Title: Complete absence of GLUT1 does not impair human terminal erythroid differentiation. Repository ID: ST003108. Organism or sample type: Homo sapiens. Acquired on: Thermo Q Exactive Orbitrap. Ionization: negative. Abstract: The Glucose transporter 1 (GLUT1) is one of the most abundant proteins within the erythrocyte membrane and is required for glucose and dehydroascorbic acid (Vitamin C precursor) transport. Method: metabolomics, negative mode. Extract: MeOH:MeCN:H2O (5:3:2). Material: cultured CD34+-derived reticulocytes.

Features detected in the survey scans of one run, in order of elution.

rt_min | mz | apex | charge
3.62 | 585.5276 | 9.7e3 | -
3.62 | 142.9427 | 9.6e3 | -
3.62 | 83.9292 | 8.6e3 | -
3.62 | 97.0642 | 8.5e3 | -
3.62 | 596.3903 | 8.2e3 | -
3.62 | 715.6098 | 7.9e3 | -
3.62 | 845.4818 | 7.0e3 | -
3.62 | 143.0335 | 6.1e3 | -
3.62 | 366.2204 | 1.6e4 | -
3.62 | 572.1114 | 5.0e3 | -
3.63 | 160.9418 | 1.8e4 | -
3.63 | 155.0701 | 9.0e3 | -
3.63 | 718.9886 | 8.7e3 | -
3.63 | 335.0206 | 7.2e3 | -
3.63 | 150.8882 | 7.2e3 | -
3.63 | 796.5114 | 6.8e3 | -
3.64 | 419.1510 | 4.0e4 | -
3.64 | 275.1682 | 1.1e4 | -
3.64 | 273.0976 | 6.3e3 | -
3.64 | 446.2411 | 1.3e4 | -
3.64 | 132.9219 | 9.9e3 | -
3.64 | 786.6724 | 8.0e3 | -
3.64 | 168.0289 | 7.9e3 | -
3.65 | 111.0072 | 7.1e3 | -
3.65 | 782.5679 | 7.0e3 | -
3.66 | 213.1852 | 1.1e4 | -
3.66 | 444.2441 | 3.3e4 | -
3.66 | 125.8985 | 1.9e4 | -
3.66 | 654.4607 | 1.6e4 | -
3.66 | 227.1646 | 7.6e3 | -
3.67 | 128.0086 | 5.8e4 | -
3.67 | 253.0928 | 8.3e3 | -
3.67 | 749.5879 | 7.9e3 | -
3.67 | 88.0387 | 6.3e3 | -
3.68 | 114.0181 | 2.7e4 | -
3.68 | 237.0976 | 1.9e4 | -
3.68 | 347.0933 | 1.3e4 | -
3.68 | 311.2954 | 1.3e4 | -
3.68 | 299.0984 | 1.2e4 | -
3.68 | 127.0386 | 1.0e4 | -
